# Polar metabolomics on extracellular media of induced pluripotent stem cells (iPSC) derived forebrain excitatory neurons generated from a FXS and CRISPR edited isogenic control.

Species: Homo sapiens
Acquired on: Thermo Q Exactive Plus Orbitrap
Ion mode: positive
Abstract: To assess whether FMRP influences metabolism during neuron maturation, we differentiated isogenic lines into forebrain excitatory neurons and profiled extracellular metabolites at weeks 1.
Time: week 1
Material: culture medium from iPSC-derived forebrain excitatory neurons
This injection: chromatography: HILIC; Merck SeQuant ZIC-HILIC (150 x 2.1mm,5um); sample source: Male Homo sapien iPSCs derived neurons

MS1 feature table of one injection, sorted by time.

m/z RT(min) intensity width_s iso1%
166.123 3.21 6.7e4 45 -
171.138 3.21 6.1e4 65 -
416.373 3.21 5.9e4 79 -
151.061 3.21 5.5e4 6 -
388.342 3.21 5.4e4 35 -
176.082 3.21 4.1e4 9 -
196.119 3.23 3.0e5 24 -
80.050 3.23 2.6e5 9 -
250.107 3.23 1.4e5 26 -
634.174 3.23 7.1e4 50 -
263.139 3.23 4.8e4 42 -
104.037 3.23 4.6e4 11 -
220.040 3.25 2.4e5 35 -
146.060 3.25 8.6e4 37 -
237.134 3.25 7.5e4 26 -
160.097 3.28 8.9e4 23 -
186.108 3.28 5.0e4 22 -
150.091 3.28 4.7e4 25 -
118.123 3.28 4.7e4 11 -
164.057 3.28 3.7e4 20 -
202.180 3.30 3.5e5 121 -
124.052 3.30 3.2e5 7 -
176.118 3.30 3.1e5 26 -
119.060 3.30 1.6e5 14 -
96.045 3.30 1.6e5 48 -
164.082 3.30 1.4e5 49 -
315.112 3.30 1.1e5 26 -
260.149 3.30 1.1e5 26 -
170.117 3.30 8.8e4 111 -
241.986 3.30 7.3e4 47 -
197.128 3.30 7.3e4 45 -
137.107 3.30 7.1e4 147 -
236.164 3.30 6.4e4 87 -
162.077 3.30 6.1e4 22 -
217.155 3.30 6.0e4 17 -
135.080 3.30 5.9e4 11 -
318.119 3.30 5.8e4 46 -
180.077 3.30 4.9e4 10 -
107.061 3.32 4.7e5 153 -
178.072 3.32 2.7e5 111 -
155.154 3.32 2.6e5 137 -
633.171 3.32 2.1e5 56 -
235.119 3.32 1.9e5 19 -
122.097 3.32 1.3e5 156 -
153.102 3.32 1.2e5 68 -
108.081 3.32 1.2e5 36 -
98.097 3.32 7.7e4 94 -
136.056 3.32 7.5e4 35 -
176.035 3.32 7.1e4 43 -
776.138 3.32 6.4e4 16 -
254.175 3.32 5.6e4 33 -
175.123 3.32 5.3e4 9 -
159.149 3.32 4.7e4 26 -
489.157 3.32 4.4e4 34 -
106.065 3.32 4.0e4 11 -
205.091 3.32 3.9e4 7 -
123.051 3.35 3.0e5 10 -
97.040 3.35 1.5e5 32 -
193.108 3.35 1.2e5 111 -
167.154 3.35 5.5e4 65 -
184.108 3.35 5.5e4 59 -
238.199 3.35 4.8e4 10 -
73.078 3.35 4.1e4 6 -
101.116 3.35 3.9e4 10 -
216.123 3.37 2.0e5 29 -
259.108 3.37 1.7e5 20 -
114.055 3.37 1.1e5 156 -
128.107 3.37 1.1e5 121 -
131.082 3.37 7.3e4 147 -
154.061 3.37 4.5e4 22 -
178.114 3.40 1.3e5 29 -
203.121 3.40 1.1e5 22 -
98.080 3.40 1.0e5 94 -
120.066 3.40 6.4e4 17 -
209.128 3.40 6.2e4 61 -
257.149 3.40 6.2e4 26 -
219.124 3.40 5.6e4 85 -
187.108 3.40 5.3e4 25 -
172.169 3.40 5.1e4 32 -
191.085 3.40 4.0e4 13 -
100.087 3.40 3.8e4 9 -
203.184 3.40 3.6e4 11 -
153.066 3.42 1.4e5 33 -
229.131 3.42 4.8e4 13 -
288.155 3.44 8.9e4 29 -
123.081 3.44 5.8e4 33 -
118.082 3.47 9.0e4 13 -
152.107 3.47 5.1e4 22 -
250.093 3.49 2.8e5 63 -
263.096 3.49 2.0e5 19 -
119.049 3.49 1.7e5 58 -
210.196 3.49 1.3e5 74 -
252.048 3.49 8.3e4 27 -
343.133 3.49 7.9e4 40 -
102.055 3.49 5.8e4 23 -
251.054 3.49 5.4e4 22 -
323.117 3.49 4.7e4 13 -
178.131 3.52 1.6e5 29 -
178.130 3.52 1.4e5 26 -
148.097 3.52 1.3e5 32 -
